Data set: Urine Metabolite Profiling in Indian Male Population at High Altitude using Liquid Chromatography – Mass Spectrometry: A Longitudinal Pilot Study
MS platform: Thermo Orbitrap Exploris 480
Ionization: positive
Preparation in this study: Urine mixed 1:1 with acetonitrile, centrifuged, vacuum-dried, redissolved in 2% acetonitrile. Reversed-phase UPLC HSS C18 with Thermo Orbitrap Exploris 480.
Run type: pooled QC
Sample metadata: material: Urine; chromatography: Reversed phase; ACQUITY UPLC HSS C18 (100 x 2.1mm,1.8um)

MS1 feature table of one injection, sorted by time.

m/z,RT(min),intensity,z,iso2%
339.253,7.65,2.9e6,-,-
290.269,7.66,1.7e7,-,-
430.244,7.66,1.3e7,1,-
298.202,7.66,7.7e6,-,-
325.212,7.66,7.5e6,-,-
482.296,7.66,4.9e6,-,-
435.200,7.66,4.4e6,-,-
474.216,7.66,3.7e6,-,-
479.276,7.66,3.4e6,-,-
374.254,7.66,2.7e6,-,-
303.232,7.66,2.6e6,-,-
231.138,7.66,2.4e6,-,-
433.184,7.68,1.8e7,-,-
432.311,7.68,1.5e7,1,-
444.223,7.68,1.4e7,1,-
217.159,7.68,1.3e7,1,-
121.101,7.68,1.1e7,-,-
356.153,7.68,8.6e6,-,-
393.191,7.68,7.8e6,-,-
301.212,7.68,7.1e6,-,-
414.301,7.68,4.0e6,-,-
458.239,7.68,2.8e6,-,-
354.264,7.68,2.6e6,-,-
397.259,7.68,2.5e6,-,-
464.250,7.69,4.3e6,-,-
490.265,7.69,2.5e6,-,-
432.260,7.71,2.2e7,1,-
272.259,7.71,1.0e7,-,-
386.291,7.71,5.2e6,-,-
462.270,7.71,3.1e6,-,-
528.263,7.71,3.0e6,-,-
221.190,7.71,3.0e6,-,-
410.291,7.73,1.0e7,1,-
414.249,7.73,7.9e6,-,-
551.318,7.73,6.0e6,-,-
437.215,7.73,5.6e6,-,-
438.270,7.73,5.2e6,1,-
252.160,7.73,5.0e6,-,-
378.228,7.73,3.3e6,-,-
316.212,7.74,2.9e6,-,-
586.359,7.76,8.0e6,1,-
485.269,7.76,7.9e6,1,-
629.365,7.76,5.6e6,1,-
569.333,7.76,3.2e6,-,-
466.265,7.76,2.6e6,-,-
334.169,7.76,2.5e6,-,-
557.326,7.78,8.7e6,1,-
476.250,7.78,7.6e6,1,-
380.190,7.78,6.8e6,-,-
398.200,7.78,3.4e6,-,-
516.281,7.78,2.7e6,-,-
357.279,7.78,2.6e6,-,-
450.271,7.78,2.6e6,-,-
491.286,7.79,1.9e7,1,-
368.280,7.79,1.9e7,1,-
473.275,7.79,1.3e7,1,-
279.232,7.79,5.9e6,1,-
513.268,7.79,5.8e6,1,-
342.228,7.79,4.4e6,-,-
360.184,7.79,4.0e6,-,-
315.253,7.79,3.5e6,-,-
215.143,7.79,2.9e6,-,-
297.243,7.79,2.6e6,-,-
420.182,7.79,2.5e6,-,-
356.280,7.81,1.2e7,-,-
244.264,7.81,8.9e6,-,-
279.094,7.81,4.4e6,-,-
455.265,7.81,4.2e6,1,-
332.316,7.81,3.7e6,-,-
520.276,7.81,2.6e6,-,-
426.322,7.83,1.2e7,1,-
469.328,7.83,9.7e6,1,-
382.205,7.83,4.4e6,-,-
478.265,7.83,4.0e6,-,-
476.232,7.83,3.5e6,-,-
228.196,7.83,3.2e6,-,-
373.274,7.83,3.2e6,-,-
392.280,7.83,3.2e6,-,-
355.264,7.83,3.2e6,-,-
459.206,7.83,2.9e6,-,-
301.217,7.83,2.6e6,-,-
158.154,7.84,7.7e6,-,-
344.280,7.84,6.4e6,-,-
362.291,7.84,5.5e6,-,-
208.079,7.84,3.5e6,-,-
374.363,7.86,1.1e7,1,-
527.297,7.86,5.8e6,-,-
399.275,7.86,3.1e6,1,-
214.098,7.88,2.3e7,-,-
286.274,7.88,4.8e6,-,-
569.332,7.88,4.5e6,1,-
319.191,7.88,3.8e6,-,-
479.277,7.88,2.7e6,-,-
514.302,7.89,1.2e7,1,-
303.232,7.89,5.4e6,-,-
460.255,7.89,4.9e6,-,-
472.255,7.89,4.5e6,-,-
350.142,7.89,3.4e6,-,-
450.322,7.89,3.4e6,1,-
519.257,7.89,3.2e6,1,-
503.260,7.89,3.2e6,-,-
294.055,7.91,6.1e6,1,-
402.358,7.91,5.0e6,-,-
510.328,7.92,7.1e6,1,-
490.302,7.92,5.5e6,1,-
215.101,7.92,4.4e6,-,-
533.307,7.92,3.0e6,-,-
390.286,7.94,1.0e7,-,-
203.180,7.94,9.0e6,1,-
358.296,7.94,4.9e6,-,-
370.205,7.94,3.1e6,-,-
221.190,7.94,2.4e6,-,-
256.191,7.96,7.1e6,1,-
444.296,7.96,2.5e6,-,-
219.187,7.97,3.2e6,-,-
418.317,7.97,3.0e6,1,-
532.349,7.97,2.8e6,1,-
488.322,7.97,2.5e6,1,-
343.296,7.99,1.2e7,1,-
318.301,8.01,1.7e7,1,-
432.260,8.01,9.2e6,1,-
164.038,8.01,4.4e6,-,-
418.146,8.01,4.1e6,-,-
449.252,8.01,3.5e6,-,-
425.248,8.02,1.7e7,1,-
493.249,8.02,1.1e7,1,-
492.344,8.04,3.0e6,1,-
547.305,8.05,1.1e7,1,4
590.311,8.05,7.9e6,1,6
300.290,8.05,4.0e6,-,-
530.279,8.07,2.6e6,-,-
432.312,8.09,1.3e7,1,4
414.301,8.09,6.8e6,1,-
286.274,8.10,1.9e7,1,-
376.260,8.10,1.9e7,1,-
421.318,8.10,1.6e7,1,-
279.207,8.10,1.2e7,1,-
209.117,8.10,4.2e6,-,-
251.128,8.10,3.9e6,-,-
398.242,8.10,2.9e6,-,-
346.296,8.12,2.2e7,1,-
317.212,8.12,3.3e6,-,-
316.321,8.14,2.2e7,1,-
272.295,8.15,1.6e7,-,-
304.300,8.15,4.7e6,-,-
198.103,8.17,1.2e7,1,-
219.175,8.20,1.4e7,1,-
404.187,8.20,5.7e6,1,-
427.263,8.20,5.4e6,1,-
495.264,8.20,4.1e6,1,-
102.128,8.22,9.9e6,-,-
374.291,8.24,7.7e6,1,-
772.500,8.24,4.0e6,1,-
432.239,8.25,1.6e7,1,-
430.353,8.25,7.5e6,1,-
437.194,8.25,5.3e6,1,-
446.254,8.25,2.8e6,1,-
382.205,8.27,4.3e6,1,-
453.168,8.27,2.5e6,-,-
261.196,8.27,2.4e6,-,-
102.128,8.28,1.0e7,-,-
374.363,8.32,2.2e7,1,-
286.311,8.33,9.2e6,1,-
346.332,8.33,7.5e6,1,-
242.285,8.35,7.9e6,-,-
458.348,8.37,6.3e6,1,5
356.353,8.38,1.2e7,1,-
185.129,8.41,5.8e6,-,-
344.316,8.41,2.6e6,-,-
118.086,8.43,7.0e6,-,-
118.086,8.50,7.4e6,-,-
185.129,8.50,6.1e6,-,-
263.212,8.51,2.9e6,1,-
386.327,8.55,1.9e7,1,3
358.368,8.61,1.5e7,1,-
118.086,8.66,7.2e6,-,-
185.129,8.67,6.4e6,-,-
386.363,8.69,3.1e6,-,-
284.331,8.72,4.3e6,-,-
102.128,8.74,1.0e7,-,-
185.129,8.77,6.8e6,-,-
102.128,8.79,1.0e7,-,-
204.138,8.81,6.0e6,1,-
102.128,8.82,1.1e7,-,-
414.358,8.84,6.4e6,1,-
104.071,8.90,4.1e6,-,-
620.437,8.90,2.4e6,1,-
576.411,8.92,2.5e6,1,-
544.340,8.94,2.9e6,1,5
185.129,8.97,7.0e6,-,-
372.348,9.07,4.8e6,1,-
149.023,9.07,2.9e6,-,-
776.573,9.24,3.4e6,1,11
732.547,9.26,5.7e6,1,11
688.521,9.28,8.8e6,1,9
644.495,9.29,1.3e7,1,7
484.473,9.29,2.3e6,-,-
600.469,9.31,1.8e7,1,8
185.129,9.31,7.0e6,1,-
556.442,9.33,2.1e7,1,7
